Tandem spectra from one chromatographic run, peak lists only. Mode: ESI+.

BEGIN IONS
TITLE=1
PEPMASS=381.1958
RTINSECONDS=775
379.2540 27
379.2085 38
379.1725 59
372.1137 13
341.0005 9
321.1727 13
315.1506 10
314.1471 12
313.1436 100
267.1236 13
257.0862 9
251.1276 11
232.1073 10
223.0977 20
163.0733 17
159.0111 13
123.0417 33
121.0629 25
END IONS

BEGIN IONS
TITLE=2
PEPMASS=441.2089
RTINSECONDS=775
441.2105 100
439.2293 52
439.1932 81
359.0369 19
305.0648 21
283.1156 24
251.1262 38
237.1017 29
211.1046 33
209.0823 58
195.1015 23
181.0823 27
177.0876 28
163.0725 18
159.0441 20
123.1050 18
123.0813 17
123.0415 73
END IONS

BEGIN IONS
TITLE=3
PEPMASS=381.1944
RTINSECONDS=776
381.1914 85
379.2719 12
379.2354 15
379.1684 40
314.1404 20
313.1453 100
304.1718 11
283.1476 10
258.0962 12
257.0792 33
229.0864 11
209.0793 18
193.0822 25
183.0642 12
177.0852 11
159.0500 14
137.0597 17
137.0233 12
END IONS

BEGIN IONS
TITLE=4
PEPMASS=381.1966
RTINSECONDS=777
381.1924 73
379.2521 11
379.1794 26
338.3455 9
321.1703 13
321.1460 10
313.1453 100
303.1777 12
293.1603 10
257.0848 25
218.1150 15
209.0764 12
196.0729 10
181.0796 10
138.0681 12
124.0443 11
123.0409 10
82.0742 8
END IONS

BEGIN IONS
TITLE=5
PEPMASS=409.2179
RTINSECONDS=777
409.2181 100
407.1961 43
407.1554 13
369.1453 15
366.9867 13
351.1364 13
347.1871 27
311.1654 14
309.1464 15
297.1345 13
267.0690 15
237.1051 13
223.0955 21
204.1052 16
203.1811 14
177.0865 14
165.0511 17
147.1144 14
END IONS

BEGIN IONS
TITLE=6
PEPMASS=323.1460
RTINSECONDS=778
323.1472 100
321.2067 4
321.1603 8
321.1403 7
321.0927 4
282.1125 4
282.0828 6
281.0776 20
271.0950 4
269.1196 3
261.8969 5
255.0664 4
251.0953 4
241.0492 8
239.0775 6
209.0800 6
137.0938 5
121.0608 3
END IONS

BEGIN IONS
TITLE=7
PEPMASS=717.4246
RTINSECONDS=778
715.6302 19
715.4689 14
596.4869 18
595.4705 100
591.4733 11
589.4860 55
575.5023 14
497.2831 14
383.1896 12
369.1754 11
317.2489 12
282.2807 11
219.1336 10
183.0430 21
148.9945 28
147.1139 12
119.0879 18
79.0555 20
END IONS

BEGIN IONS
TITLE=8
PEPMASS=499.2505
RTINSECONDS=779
499.2433 55
497.2718 68
497.2394 100
307.1506 25
293.1680 37
284.8118 24
273.0627 24
269.1497 20
257.0941 20
251.1335 25
232.7983 20
213.0654 22
209.1197 23
195.0995 28
193.0526 25
181.0836 24
153.0552 30
123.0408 19
END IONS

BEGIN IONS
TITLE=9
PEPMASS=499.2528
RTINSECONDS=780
497.3157 36
497.2356 100
484.2256 28
369.1861 20
367.1699 20
311.1493 26
291.1543 22
273.0695 27
255.1220 27
252.0996 32
225.0714 20
211.0933 22
193.0449 23
181.0835 48
138.0294 25
137.0607 33
127.0425 22
123.0409 61
END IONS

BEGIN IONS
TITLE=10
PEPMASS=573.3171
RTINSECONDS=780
571.3126 27
571.2728 47
571.2298 53
487.5077 24
349.1365 38
346.2371 37
345.2387 75
323.1822 26
316.2329 20
297.1298 22
282.8950 21
271.0622 19
255.1598 28
243.1753 100
125.0539 46
123.0436 19
90.9756 33
81.0310 48
END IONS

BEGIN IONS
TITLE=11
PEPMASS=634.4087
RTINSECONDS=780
634.4077 100
632.5572 11
631.5369 11
631.4521 11
631.3870 14
531.4711 8
346.1278 7
329.1645 9
329.1236 7
311.1486 14
306.9786 7
281.1045 6
280.1636 9
233.0814 8
229.0802 8
223.0979 8
123.0439 18
121.0295 9
END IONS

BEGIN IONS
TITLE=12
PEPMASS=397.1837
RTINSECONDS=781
397.1826 100
395.2069 71
395.1575 42
354.1596 16
337.1573 22
221.0854 14
217.1179 14
209.0728 28
207.1000 15
205.0865 14
195.0997 25
161.0934 16
137.0595 21
123.0460 19
121.0636 24
109.1059 14
109.0641 41
107.0813 18
END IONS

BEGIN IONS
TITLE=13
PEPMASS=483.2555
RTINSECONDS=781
483.2582 100
481.2550 83
481.1939 27
480.2722 18
353.1950 15
345.2372 24
286.9926 18
279.1228 17
277.1480 15
252.0740 38
251.0641 22
243.1013 18
197.0811 23
188.1039 17
180.0704 14
169.0836 20
167.1021 14
123.0428 17
END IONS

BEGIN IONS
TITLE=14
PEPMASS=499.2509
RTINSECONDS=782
499.2532 96
497.2580 84
497.2335 100
497.1617 17
496.2603 27
389.1936 17
383.1590 16
349.6758 22
338.2763 19
299.1784 22
279.1183 29
265.1102 19
253.1418 19
181.0872 28
163.0709 24
133.0824 19
123.0394 41
121.0647 20
END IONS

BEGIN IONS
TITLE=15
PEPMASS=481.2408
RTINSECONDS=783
481.2458 64
479.2784 39
479.2567 42
435.2927 20
425.0815 14
311.1498 19
307.1466 13
295.1616 16
269.0773 26
252.0713 22
251.0663 100
247.0459 14
243.1033 25
209.0824 26
163.0213 17
145.1022 13
136.0469 15
123.0449 24
END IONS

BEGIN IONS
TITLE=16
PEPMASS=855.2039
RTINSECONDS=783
855.2072 100
853.4481 3
430.1003 4
373.0897 5
372.1042 6
371.0984 9
357.0676 3
356.0703 4
355.0697 12
300.0634 4
299.0612 5
285.0114 5
283.0317 4
237.1083 4
224.0666 4
223.0617 4
211.0954 4
207.0329 5
END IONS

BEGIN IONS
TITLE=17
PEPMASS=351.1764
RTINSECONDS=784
351.1752 100
349.2714 29
349.1453 95
335.2411 16
295.1463 17
283.1541 16
251.1562 15
247.1237 22
235.0951 15
223.0908 21
205.0850 17
199.0654 14
196.0847 17
181.1320 19
123.0421 20
121.0630 23
111.0808 18
99.0430 14
END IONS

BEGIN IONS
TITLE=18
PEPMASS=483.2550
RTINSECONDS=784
483.2593 100
481.2729 67
481.2343 89
481.1857 33
366.1082 23
351.1754 34
325.1631 22
259.1095 27
252.0714 52
221.0788 23
197.0883 19
195.0622 26
193.0788 42
179.1025 24
162.9089 20
123.1227 21
123.0424 47
120.0803 22
END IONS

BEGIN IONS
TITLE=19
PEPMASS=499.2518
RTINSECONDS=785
499.2538 100
497.2729 35
497.2343 74
496.2279 13
418.0912 12
370.3398 12
268.1036 18
267.1220 19
265.1094 13
237.1257 13
222.1336 14
207.1060 11
205.0471 13
197.0856 15
190.9683 13
181.0815 33
123.0402 31
111.1131 11
END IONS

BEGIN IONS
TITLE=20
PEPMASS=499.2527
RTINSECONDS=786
499.2502 100
497.2679 66
497.2347 40
319.1856 14
259.0975 13
253.1056 35
205.0873 13
198.8916 13
197.0763 32
193.0899 15
181.0867 24
175.9982 16
164.0802 13
158.9608 18
149.0247 13
138.0637 13
137.0566 13
123.0434 37
END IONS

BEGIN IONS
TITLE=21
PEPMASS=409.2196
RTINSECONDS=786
407.1911 94
369.1423 100
359.1710 37
349.1916 40
293.1326 38
289.1086 51
238.7641 44
221.1201 53
185.0572 39
180.0645 38
179.1003 40
146.9798 43
125.0183 37
124.0492 40
123.0796 76
123.0432 96
97.1035 40
83.0845 42
END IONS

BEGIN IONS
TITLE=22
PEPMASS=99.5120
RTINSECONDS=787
98.0074 26
97.0088 100
89.0014 84
88.0969 7
88.0710 16
88.0037 81
78.9977 75
END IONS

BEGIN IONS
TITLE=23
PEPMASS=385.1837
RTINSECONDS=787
385.1844 100
383.2001 19
383.1681 23
383.1411 14
325.1242 14
324.1867 14
273.0799 21
255.1220 18
251.1304 14
237.1134 14
223.0964 16
213.1012 14
195.0945 16
193.0823 19
181.0832 15
179.1012 22
137.0582 28
123.0385 23
END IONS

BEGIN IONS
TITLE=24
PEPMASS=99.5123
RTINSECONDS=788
98.0073 14
97.0094 100
88.9949 13
88.0028 57
78.9990 25
END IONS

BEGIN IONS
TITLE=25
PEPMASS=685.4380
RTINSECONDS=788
685.4359 100
683.4092 9
683.3278 10
560.4781 6
559.4884 10
559.4633 10
361.1952 8
329.1618 5
309.1303 5
223.1013 6
219.1339 5
205.1284 7
155.1538 6
155.1082 7
149.0455 5
137.0560 7
123.0404 9
99.0840 5
END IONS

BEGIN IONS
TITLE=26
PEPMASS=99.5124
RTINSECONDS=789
99.5124 83
97.0103 100
88.0045 55
78.9998 11
END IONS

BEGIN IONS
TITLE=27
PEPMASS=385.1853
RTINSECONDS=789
385.1844 94
383.1726 60
345.2408 26
338.3338 27
315.1493 32
311.1511 20
255.1270 33
243.1733 37
237.1108 32
197.0854 23
183.0626 33
180.0813 28
179.0693 26
139.0761 21
137.0592 100
125.0578 24
123.0426 31
80.9471 23
END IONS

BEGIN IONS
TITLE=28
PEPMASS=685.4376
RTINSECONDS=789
685.4379 100
683.6373 11
683.5281 16
683.4329 8
683.3416 11
559.4724 16
426.2189 7
411.2292 7
367.1690 9
339.1735 7
313.2460 8
299.0634 8
209.1101 8
197.0757 11
181.0820 9
163.1484 8
139.0752 9
137.1391 9
END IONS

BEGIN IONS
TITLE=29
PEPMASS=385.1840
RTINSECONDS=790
385.1835 100
383.2408 13
383.2028 22
383.1735 33
345.2461 36
315.1585 25
255.1219 35
253.1025 12
237.1069 14
219.1057 21
216.1080 11
197.0801 22
167.1158 11
137.0556 13
123.0425 29
122.0763 18
121.0682 15
80.0488 11
END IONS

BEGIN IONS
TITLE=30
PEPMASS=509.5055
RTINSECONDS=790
509.5088 100
507.3457 7
507.3137 10
299.3071 17
283.2797 22
282.2810 83
281.2964 25
281.0784 13
271.2838 13
265.0840 7
255.2491 21
254.2471 80
253.2614 22
251.0703 12
226.2162 15
225.2296 8
207.0943 6
123.0423 9
END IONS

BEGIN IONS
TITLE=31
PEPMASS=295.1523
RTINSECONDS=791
295.1533 100
293.1320 21
277.2294 13
266.1720 10
257.9808 11
237.1192 33
236.1399 12
235.9996 10
235.1343 17
234.1280 15
179.0642 13
177.1453 10
165.0822 12
154.0660 10
151.1113 10
131.0513 12
123.0776 12
123.0414 25
END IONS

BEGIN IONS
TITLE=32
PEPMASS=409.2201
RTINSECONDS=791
407.2090 100
407.1491 20
349.2072 12
349.1729 19
335.1587 15
319.2398 13
294.1305 13
237.1069 28
225.0677 12
197.0806 16
195.0593 17
181.0806 23
181.0501 14
177.0945 12
152.0883 15
139.1131 14
125.0194 12
87.0437 16
END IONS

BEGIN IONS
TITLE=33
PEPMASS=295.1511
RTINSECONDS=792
295.1491 100
293.1463 24
286.0170 17
237.2285 13
237.1098 30
233.1119 16
215.8891 10
213.0519 19
195.0944 26
184.1076 10
179.0661 18
177.0881 25
165.0435 9
158.9612 18
137.0384 9
123.0410 15
90.9755 16
84.9917 10
END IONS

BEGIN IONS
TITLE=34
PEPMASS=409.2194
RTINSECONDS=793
409.2160 100
407.2393 44
407.1983 56
374.3111 19
370.1364 16
349.1979 17
349.1361 18
325.1258 14
291.1618 23
251.1298 15
250.0985 18
243.1231 18
221.1222 15
211.0771 14
199.0362 13
185.8134 13
137.0563 27
123.0403 30
END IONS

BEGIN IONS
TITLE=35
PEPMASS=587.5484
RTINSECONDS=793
587.5499 100
585.4793 6
585.3469 7
585.3050 9
585.2621 6
548.9053 6
395.4678 7
345.2404 10
341.1161 7
310.0794 7
269.0854 7
265.1416 8
265.0978 6
263.1259 10
253.1007 6
135.1203 6
125.0583 7
123.0400 6
END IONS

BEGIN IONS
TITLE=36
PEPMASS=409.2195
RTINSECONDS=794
409.2234 100
407.2470 14
407.2040 86
407.1208 12
323.1911 19
237.1085 38
235.0938 12
228.0321 15
223.1003 15
221.0771 13
219.0989 12
213.1992 16
199.0344 12
194.0874 16
181.0810 16
137.0533 21
101.0560 12
80.0223 17
END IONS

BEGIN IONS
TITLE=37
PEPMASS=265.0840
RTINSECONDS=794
265.0849 100
263.1393 10
261.9760 7
247.2027 7
207.1357 9
206.0864 7
201.1069 9
199.0100 7
193.0934 7
174.9675 9
162.9974 19
160.0344 10
139.0783 9
137.0995 10
131.0460 16
103.0564 8
96.9206 11
80.9447 9
END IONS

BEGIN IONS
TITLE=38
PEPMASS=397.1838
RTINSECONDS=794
397.1795 74
395.2124 67
395.1727 100
294.2134 20
277.1462 18
265.1712 16
253.1062 28
251.0988 18
237.1046 19
211.0953 20
207.1061 21
207.0671 27
197.0786 32
179.0702 17
179.0391 21
167.0634 17
166.0542 21
123.0400 64
END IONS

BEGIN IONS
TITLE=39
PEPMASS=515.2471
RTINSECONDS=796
515.2516 100
513.3035 41
513.2679 69
513.2392 69
512.5035 27
457.2057 24
341.1741 30
283.2638 30
272.0539 30
271.1156 32
268.1223 27
259.0979 44
255.1187 31
239.0996 23
237.1214 32
197.0827 41
123.0393 32
121.1074 23
END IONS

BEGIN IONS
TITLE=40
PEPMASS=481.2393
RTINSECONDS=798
479.3199 12
479.2603 13
479.2289 23
395.1585 10
343.2282 13
323.1541 10
311.1663 13
270.0977 11
269.0797 10
252.0700 16
251.0691 100
239.0893 11
219.1036 12
193.0834 9
177.0906 19
164.0927 13
123.0848 11
123.0415 25
END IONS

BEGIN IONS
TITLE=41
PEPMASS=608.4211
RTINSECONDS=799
608.4245 100
606.6879 5
606.4646 4
606.2552 6
605.5075 4
605.3703 4
605.3145 3
495.1855 4
370.2302 4
350.1439 3
310.3048 5
275.1332 4
243.1830 3
221.1182 4
205.0848 3
204.0073 3
195.1015 3
123.0413 4
END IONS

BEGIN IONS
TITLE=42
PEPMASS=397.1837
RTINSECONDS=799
397.1874 100
395.2103 56
395.1751 41
323.1523 13
311.1445 38
269.1432 18
247.1314 13
237.1116 15
235.1317 13
223.1027 15
210.0748 16
181.0808 32
179.0669 18
167.0336 23
155.0932 12
153.0572 20
123.0423 69
110.0359 15
END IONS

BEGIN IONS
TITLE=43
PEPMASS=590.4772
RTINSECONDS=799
590.4747 78
588.5503 41
588.4554 14
588.2695 9
587.5479 100
587.3893 9
475.3140 9
349.1496 13
345.2422 27
271.1183 8
251.1265 8
243.1709 15
221.1035 7
209.0753 7
181.0820 9
164.0816 9
123.0407 15
117.9576 7
END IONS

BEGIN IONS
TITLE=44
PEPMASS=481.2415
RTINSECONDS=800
481.2392 33
479.2613 30
479.2272 26
425.1870 10
351.1675 12
269.0820 37
251.0709 100
245.1146 9
213.0545 11
209.0790 10
197.0789 10
195.0961 12
193.1191 12
179.1051 12
147.0054 11
136.0526 12
129.0574 10
121.0619 16
END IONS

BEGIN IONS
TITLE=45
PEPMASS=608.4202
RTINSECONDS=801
608.4205 100
606.3167 6
606.1885 12
605.3597 14
605.1951 7
479.2064 6
441.2205 10
407.1756 7
379.2239 7
361.1835 6
351.1669 8
323.1479 7
310.3126 7
310.1550 6
210.0824 6
195.0621 6
179.0691 6
123.0416 9
END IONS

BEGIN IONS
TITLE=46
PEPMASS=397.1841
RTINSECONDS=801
397.1874 100
395.3387 25
395.2353 41
395.1733 99
366.1969 15
223.1020 16
209.0758 21
197.0811 26
189.1672 21
181.0869 23
173.0300 16
161.0080 14
150.0567 18
149.0178 15
144.0173 14
137.0582 30
129.0583 16
123.0517 16
END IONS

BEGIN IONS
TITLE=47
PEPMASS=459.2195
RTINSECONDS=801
459.2230 100
457.3215 21
457.2369 26
457.2029 66
341.1598 36
269.1337 37
229.0967 24
229.0585 20
223.0669 24
197.0784 36
193.0864 26
191.0960 20
169.0590 22
160.0335 20
159.0302 22
139.0705 19
137.0575 29
123.0408 63
END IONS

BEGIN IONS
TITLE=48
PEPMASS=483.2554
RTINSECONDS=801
481.2515 100
446.9688 20
366.9992 22
285.0691 20
259.0974 28
252.0656 26
251.0851 27
237.1074 32
235.0583 21
223.0925 39
209.0820 23
193.0787 20
177.0842 21
163.0742 57
151.0756 25
137.0592 22
123.0403 32
83.0509 35
END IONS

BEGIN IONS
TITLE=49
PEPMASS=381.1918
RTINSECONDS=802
379.1704 55
321.1658 16
313.1421 100
281.0896 17
253.1041 22
235.1300 38
223.0969 21
209.0752 23
197.0786 47
195.0992 32
190.0955 16
181.0815 22
179.1008 36
177.0903 18
172.9161 16
123.0426 27
121.0621 17
103.0213 16
END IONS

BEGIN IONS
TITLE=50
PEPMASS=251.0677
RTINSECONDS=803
251.0693 100
249.1861 9
249.1494 11
249.1090 13
227.9868 12
227.9473 8
226.9696 8
199.0438 9
194.0464 10
193.0865 18
192.1050 10
191.1291 7
191.0418 13
183.0825 9
137.0508 10
123.0404 18
115.0563 11
82.9420 10
END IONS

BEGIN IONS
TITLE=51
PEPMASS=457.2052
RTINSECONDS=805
457.2007 81
455.2723 30
455.2245 100
454.4311 16
309.1294 18
268.1261 16
266.1455 16
255.1262 22
237.7374 20
233.1147 22
230.0849 32
229.0877 24
195.0935 17
181.0841 24
171.0253 17
161.0585 17
140.0775 18
137.0531 40
END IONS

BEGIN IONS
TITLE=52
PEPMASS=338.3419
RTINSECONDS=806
338.3387 100
335.7900 10
321.3190 19
277.1346 10
249.1270 8
237.1109 9
233.1153 12
211.0836 10
209.0848 15
184.1658 12
169.0199 7
149.0602 9
139.1127 9
137.0621 9
123.0411 9
107.0873 8
97.1007 19
86.0592 8
END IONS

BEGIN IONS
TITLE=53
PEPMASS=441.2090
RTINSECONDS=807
441.2034 100
439.3911 19
439.2257 57
439.1918 32
311.1534 23
293.1291 12
279.0901 12
252.1287 17
251.1266 20
246.9919 12
223.0922 16
193.0941 16
177.0894 29
169.0502 13
165.0935 19
137.0542 17
123.0409 40
116.0835 13
END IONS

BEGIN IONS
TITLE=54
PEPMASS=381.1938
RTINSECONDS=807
381.1899 100
379.2538 20
379.1706 57
379.1362 19
338.3423 12
323.1547 11
313.1458 61
271.1053 15
258.0840 14
257.0754 10
251.0961 14
235.1267 11
209.0782 21
205.0779 12
165.0513 12
137.0645 15
123.0423 24
101.0670 11
END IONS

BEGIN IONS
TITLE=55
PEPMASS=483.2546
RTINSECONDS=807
483.2584 25
481.2455 100
480.2567 21
349.1630 12
263.7278 13
255.1217 15
252.1284 16
251.0674 23
243.1044 12
237.1053 14
235.1331 14
215.0624 12
213.0560 17
197.0797 20
193.0817 28
138.0601 21
123.0416 42
110.0681 12
END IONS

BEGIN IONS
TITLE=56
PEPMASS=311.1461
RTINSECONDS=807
311.1498 100
309.1630 27
309.1317 77
286.0306 14
277.0309 15
257.0789 33
255.2387 17
253.1017 39
251.1221 14
243.0642 21
237.1100 16
215.0690 17
195.1360 19
188.0750 18
181.0843 19
167.0876 24
163.0727 27
137.0592 14
END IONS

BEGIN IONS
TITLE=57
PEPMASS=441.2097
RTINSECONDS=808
441.2091 100
439.2350 54
439.2000 35
438.1874 20
365.1646 16
291.2090 18
251.1252 46
249.1515 17
239.0832 17
237.1089 31
197.0754 27
196.0698 20
193.0831 25
181.0774 20
179.0645 21
137.0604 19
123.0400 35
121.0632 43
END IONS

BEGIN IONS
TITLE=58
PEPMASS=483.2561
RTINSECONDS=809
481.2382 100
480.2656 16
423.2317 14
323.1908 19
309.1268 22
303.8389 16
291.1554 19
284.8285 14
272.0549 20
244.1735 21
237.1053 23
222.1247 16
209.0793 16
185.1333 15
181.0831 49
137.0604 16
123.0414 41
118.0760 14
END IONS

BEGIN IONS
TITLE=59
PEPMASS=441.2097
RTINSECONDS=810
441.2107 100
439.2310 59
439.2012 40
439.1641 15
381.1800 12
367.1729 13
295.1516 11
267.1184 12
237.1055 16
223.0889 12
197.0758 21
195.1006 18
193.0775 13
181.0857 12
177.0866 11
137.0586 56
123.0786 15
123.0414 23
END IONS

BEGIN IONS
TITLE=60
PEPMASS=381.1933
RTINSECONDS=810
381.1889 100
379.2566 21
379.1707 55
323.1502 19
314.1534 27
313.1469 80
267.1255 14
258.0841 11
257.0812 22
219.1368 11
179.0665 16
165.0496 11
153.0530 11
139.1100 11
137.0545 24
135.0779 16
123.0402 33
121.0613 13
END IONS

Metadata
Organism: Citrus sinensis
Acquired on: maXis 4G
Preparation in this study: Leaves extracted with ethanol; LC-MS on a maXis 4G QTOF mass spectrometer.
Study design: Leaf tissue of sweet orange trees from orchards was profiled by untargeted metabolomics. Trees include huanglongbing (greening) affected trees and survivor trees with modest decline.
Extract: ethanol
Material: leaf
Method: maXis 4G LC-MS
Project: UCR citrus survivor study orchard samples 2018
